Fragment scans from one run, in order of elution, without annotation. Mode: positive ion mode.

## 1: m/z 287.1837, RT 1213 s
strong (>30%): 147.0807 175.0755 176.0838
medium (5-30%): 69.0690 91.0566 119.0857 121.0661 148.0853 158.0683 159.0732 161.0936 162.0945 171.0733 173.0944 189.0883 190.1060 213.1238 214.1202 269.2194

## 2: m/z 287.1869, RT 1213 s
strong (>30%): 147.0805 175.0741
medium (5-30%): 69.0692 91.0600 109.1044 121.0676 131.0387 133.1027 148.0853 158.0730 159.0807 161.0543 161.1027 169.0950 171.0786 173.0937 176.0799 185.0927 185.1763 187.1071 189.0911 213.1233

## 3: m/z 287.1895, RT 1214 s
strong (>30%): 147.0796 175.0755
medium (5-30%): 69.0685 109.1040 121.0626 148.0914 159.0803 161.0633 161.0953 161.1371 162.1002 173.0961 176.0813 187.1090 189.0905
weak (<5%): 177.1535

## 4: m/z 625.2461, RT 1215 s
strong (>30%): 303.1864 526.3871 538.2574 565.2252 566.2473 567.3699 607.2950 608.2966 609.2578

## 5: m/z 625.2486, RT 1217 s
strong (>30%): 538.2554 539.2642 565.2545 566.2484 581.2719 608.2628 608.3370 609.2703
medium (5-30%): 448.2062 521.2566 522.2458 536.2288 537.2731 548.2219 549.2708 566.3450 567.2587 582.2759 607.2698 610.2753

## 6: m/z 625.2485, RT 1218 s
strong (>30%): 536.2428 538.2691 539.2531 565.2325 566.2466 607.2821 608.2599
medium (5-30%): 283.1832 388.1899 466.2462 493.2505 521.2655 537.2531 549.5305 565.3662 565.5422 567.2425 581.2865 582.2914 607.3539 608.4846 609.2820

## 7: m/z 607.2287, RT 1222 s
strong (>30%): 273.1412 284.2045 461.1736 547.2382

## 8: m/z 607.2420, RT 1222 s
strong (>30%): 227.2025 241.1679 547.2238

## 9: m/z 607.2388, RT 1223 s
strong (>30%): 199.1008 291.2110 364.2065 547.2350

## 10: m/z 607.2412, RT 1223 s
strong (>30%): 257.1441 547.2567 548.2412 566.7905 579.3315

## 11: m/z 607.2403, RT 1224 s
strong (>30%): 547.2269

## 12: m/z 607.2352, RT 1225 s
strong (>30%): 205.0835 547.2343 547.3306 548.2458
medium (5-30%): 411.2473 464.1217

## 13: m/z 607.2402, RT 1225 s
strong (>30%): 547.2344 548.2930

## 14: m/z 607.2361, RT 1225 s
strong (>30%): 462.3241 547.2363 548.2436

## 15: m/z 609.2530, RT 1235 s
strong (>30%): 591.2733 592.2666
medium (5-30%): 113.0991 412.3688 590.0078

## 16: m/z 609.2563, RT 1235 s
strong (>30%): 591.2675 592.2728
medium (5-30%): 391.2310 531.2263 559.2446 577.2938

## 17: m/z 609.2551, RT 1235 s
strong (>30%): 591.2548 592.2693
medium (5-30%): 161.1179 239.1548 486.1781 531.2312 559.2410 560.2386 607.2474

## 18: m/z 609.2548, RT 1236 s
strong (>30%): 591.2617 592.2626
medium (5-30%): 232.1803 485.2495 521.2730 531.2338 532.2544 549.2916 559.2381 560.2338 577.2233 592.4154 593.2596 593.3563
weak (<5%): 300.2755 491.5889 507.2014 549.2278 550.2417 595.5070

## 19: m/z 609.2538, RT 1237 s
strong (>30%): 591.2605 592.2620
medium (5-30%): 531.2336 550.2534 559.2405 560.2977 578.3663 591.4211 593.2630
weak (<5%): 402.6733 503.3286 531.3179 577.2310

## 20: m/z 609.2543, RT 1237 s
strong (>30%): 591.2633 592.2616
medium (5-30%): 531.2413 532.2454 550.2684 559.2513 560.2397 592.3610 593.2679

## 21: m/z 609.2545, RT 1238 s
strong (>30%): 591.2604 592.2608
medium (5-30%): 531.2446 550.2486 559.2369 593.2735
weak (<5%): 549.2449 550.3154 560.2643

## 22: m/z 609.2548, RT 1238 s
strong (>30%): 591.2601 592.2634
medium (5-30%): 531.2482 550.2606 559.2440 593.2604

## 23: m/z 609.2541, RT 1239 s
strong (>30%): 591.2614 592.2632
medium (5-30%): 531.2386 550.2584 559.2353 593.2665

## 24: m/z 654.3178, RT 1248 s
strong (>30%): 637.3095 638.3088
medium (5-30%): 173.0948 285.2160 285.2633 299.2082 556.5024 581.2334 581.3784 639.2960

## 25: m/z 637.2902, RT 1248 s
strong (>30%): 581.2477
medium (5-30%): 161.0993 284.2225 285.2180 301.2103 374.9903 391.4629 525.2029 582.2675 583.2431

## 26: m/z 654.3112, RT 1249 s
strong (>30%): 637.2986
medium (5-30%): 192.1194 581.2423 581.3260 638.3088 639.2964
weak (<5%): 393.0739 582.2508 637.9935

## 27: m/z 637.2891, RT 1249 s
strong (>30%): 581.2465
medium (5-30%): 307.0973 337.0265 525.1943 525.2997 526.2324 582.2417 582.3287 583.2385
weak (<5%): 159.1098 175.1089 281.2365 285.2174 317.2192 393.0785 583.3043 583.4470 633.4498

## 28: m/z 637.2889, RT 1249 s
strong (>30%): 581.2396 582.2413
medium (5-30%): 283.2033 299.2551 319.2059 393.0912 401.4044 525.2000 582.3976 583.2353
weak (<5%): 283.2436

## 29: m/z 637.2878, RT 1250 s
strong (>30%): 581.2463 582.2520
medium (5-30%): 295.0908 299.1969 337.0089 393.0918 525.1677 525.2524

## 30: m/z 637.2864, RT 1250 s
strong (>30%): 581.2427
medium (5-30%): 175.0682 225.1397 283.2265 303.2273 317.2227 337.0178 525.1741 526.1864 582.2473 582.4285 583.2533 635.4224

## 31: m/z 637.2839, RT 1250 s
strong (>30%): 581.2426
medium (5-30%): 122.0648 191.1500 204.2154 255.2186 257.2112 267.2109 283.1999 285.2162 299.1900 301.2184 317.2502 393.0849 525.1866 525.2624 582.2574 583.2299

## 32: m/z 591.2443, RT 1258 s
strong (>30%): 148.0923 175.1050 214.1756 242.2285 284.2026 589.2529

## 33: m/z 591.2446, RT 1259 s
strong (>30%): 123.1137 316.2041 589.2678

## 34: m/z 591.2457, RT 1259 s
strong (>30%): 185.1072 283.1965 589.2554

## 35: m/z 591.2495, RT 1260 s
strong (>30%): 591.2581
medium (5-30%): 531.2714
weak (<5%): 301.2558 475.3660 533.2421

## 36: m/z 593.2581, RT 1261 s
strong (>30%): 591.2680
medium (5-30%): 227.1807 253.1358 257.1592 259.2084 285.1852 286.1822

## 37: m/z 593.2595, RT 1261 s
strong (>30%): 591.2502
medium (5-30%): 159.0775 257.1536 492.2352 532.3063 533.2584

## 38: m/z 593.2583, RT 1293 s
strong (>30%): 161.0952 229.1748 257.1625 533.2733

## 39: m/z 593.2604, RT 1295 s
strong (>30%): 533.2511 534.2672
medium (5-30%): 181.1294 240.1410 241.1903 292.2149 492.3242

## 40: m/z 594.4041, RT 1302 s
strong (>30%): 227.1418 257.1554 533.2518
medium (5-30%): 147.0812 159.0775 161.0893 173.0974 228.1449 229.1598 239.1454 240.1537 258.1557 275.1631 281.1998 285.2206 292.2102 303.2351 455.3316 494.3818 534.2638 540.0287 545.3907

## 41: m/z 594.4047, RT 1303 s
strong (>30%): 227.1432 257.1545
medium (5-30%): 85.0667 159.0815 161.0941 228.1428 229.1589 230.1561 239.1444 240.1412 258.1600 275.1610 533.2568 533.3750 534.2696 534.3419 535.2542
weak (<5%): 147.0861 213.1412 257.2473 292.1833 513.3232

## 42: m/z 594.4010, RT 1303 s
strong (>30%): 227.1464 239.1425 257.1536
medium (5-30%): 99.0909 135.1261 147.0800 159.0809 161.1005 228.1392 229.1614 240.1531 240.2351 258.1627 276.2069 283.2100 285.2191 292.1828 303.2388 533.2474 534.2626 535.2952

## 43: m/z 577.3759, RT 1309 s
strong (>30%): 281.1883
medium (5-30%): 123.1142 159.0795 171.0877 181.1257 241.1524 282.2005 283.2030 283.2495 299.1950 301.2090
weak (<5%): 161.0894 185.0912 225.1327 294.2084 300.2345 541.3407

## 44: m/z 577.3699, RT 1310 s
strong (>30%): 281.1904
medium (5-30%): 173.0991 213.1306 225.1209 241.1431 259.2175 282.1923 283.2199 299.1999 301.2190
weak (<5%): 147.0906 159.0808 161.0955 171.0851 185.1033 201.1330 228.1195 229.1616 260.1702 273.1929 291.1824 300.2037

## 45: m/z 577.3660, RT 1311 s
strong (>30%): 281.1906
medium (5-30%): 123.1110 159.0856 161.0911 173.0925 282.1920 283.2102 299.2017 300.2028 301.2136
weak (<5%): 201.1289 211.1086 213.1082 215.1378 225.1320 226.1500 239.1453 241.1665 346.9998

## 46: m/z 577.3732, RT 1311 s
strong (>30%): 281.1895
medium (5-30%): 159.1016 225.1666 241.1559 282.2022 283.2039 299.2059
weak (<5%): 161.0937 165.0849 171.0819 172.0816 175.1116 187.1210 211.1305 213.1333 217.1689 225.1315 226.1250 239.1427 243.1850 284.2122 301.2213

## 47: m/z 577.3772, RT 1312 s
strong (>30%): 281.1913
medium (5-30%): 109.1012 161.0947 173.0912 185.0934 243.1757 282.1954 283.2018 284.2016 299.1938 301.2218
weak (<5%): 123.1161 147.0806 159.0809 203.1338 227.1325 229.1563 271.2017 299.2734 415.3406 463.2019 560.5234

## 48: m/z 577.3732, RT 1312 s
strong (>30%): 281.1867
medium (5-30%): 109.1008 147.0804 159.0748 161.0955 185.1203 187.1100 227.1418 282.1927 282.2566 283.2071 299.2070 301.2105 435.3663
weak (<5%): 171.0821 173.0954 211.1161

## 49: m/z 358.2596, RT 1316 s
strong (>30%): 330.2788
medium (5-30%): 121.0654 161.1000 175.1085 331.2824 332.3245
weak (<5%): 69.0717 83.0852 84.0954 109.0994 122.0687 135.1030 147.0796

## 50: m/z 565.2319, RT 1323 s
strong (>30%): 71.0857 83.0882 189.1757 254.1653 341.2939 387.7882 435.2324 453.2095

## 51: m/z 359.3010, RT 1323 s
strong (>30%): 71.0854 81.0704 83.0872 85.1021 95.0858 97.1008 109.1019
medium (5-30%): 67.0547 69.0718 85.0637 99.1168 111.1168 113.1361 123.1145 125.1280 137.1370 267.2689 285.2791 330.2786 341.3011 342.3004
weak (<5%): 286.3034

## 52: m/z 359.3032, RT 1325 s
strong (>30%): 71.0850 81.0701 85.1011 95.0853 97.1033 109.1023
medium (5-30%): 67.0531 69.0695 83.0859 83.1097 96.0864 98.1038 99.1178 111.1174 112.1199 123.1182 137.1340 267.2641 268.2687 285.2868 303.2888 341.3070

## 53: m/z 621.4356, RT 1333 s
strong (>30%): 161.0971 285.2223 301.2133
medium (5-30%): 159.0988 162.1036 173.0883 175.1123 201.1190 227.1415 243.1750 283.2064 284.2129 286.2261 287.2744 288.2428 302.2134 303.2308 303.3351 319.2239 585.4311 586.4254 586.5610

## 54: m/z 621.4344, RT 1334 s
strong (>30%): 161.0980 285.2210
medium (5-30%): 159.0774 173.1039 175.1115 176.1273 191.2119 201.1230 215.1400 228.1601 229.1609 271.2104 283.2010 284.2101 286.2269 301.2116 302.2394 303.2326 304.2780 319.2195 585.4381 586.4311

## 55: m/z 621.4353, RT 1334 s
strong (>30%): 161.0960 285.2203 286.2242 301.2123
medium (5-30%): 109.1014 127.1194 147.0766 162.1016 173.0944 175.1181 215.1431 271.2108 283.2058 284.2079 286.2704 302.2165 303.2240 303.2646 319.2327 585.4271 586.4396
weak (<5%): 287.2379

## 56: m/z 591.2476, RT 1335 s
strong (>30%): 231.2204 258.1262 313.1750 313.2626 333.2346 513.2040 559.3336

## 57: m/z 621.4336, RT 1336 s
strong (>30%): 161.0968 285.2179
medium (5-30%): 147.0771 159.0782 162.1006 173.0955 175.1129 176.1144 201.1293 215.1379 215.1889 229.1548 271.2017 283.2169 286.2275 301.2135 303.2356 319.2272 319.2674 320.2622 585.4252 586.4464

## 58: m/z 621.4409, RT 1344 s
strong (>30%): 161.0940 285.2216
medium (5-30%): 109.1006 147.0794 159.0804 175.1149 215.1423 229.1539 256.2274 271.2024 271.2461 283.2033 286.2269 301.2290 302.1998 303.2331 318.2014 319.2240 320.2187 585.4385 586.4434 602.3978

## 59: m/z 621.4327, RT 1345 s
strong (>30%): 161.0963 285.2197
medium (5-30%): 127.1113 159.0819 162.1020 173.0912 175.1200 215.1488 229.1548 271.2193 283.2047 286.2263 287.2281 301.2138 301.2851 303.2311 319.2230 585.4240 585.5073 586.4306 587.4332 603.4744

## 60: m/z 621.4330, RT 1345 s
strong (>30%): 161.0959 285.2191
medium (5-30%): 159.0780 162.0992 173.0973 175.1123 187.1211 189.1271 201.1310 215.1442 229.1588 243.1785 283.2029 286.2308 301.2184 302.2173 303.2350 319.2255 319.2911 585.4252 586.4552 603.4527

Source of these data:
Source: Eremophila retropila
Mass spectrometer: micrOTOF-Q II
Phylogenetic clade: h
Setting: eremean
Material: leaf extract
Study: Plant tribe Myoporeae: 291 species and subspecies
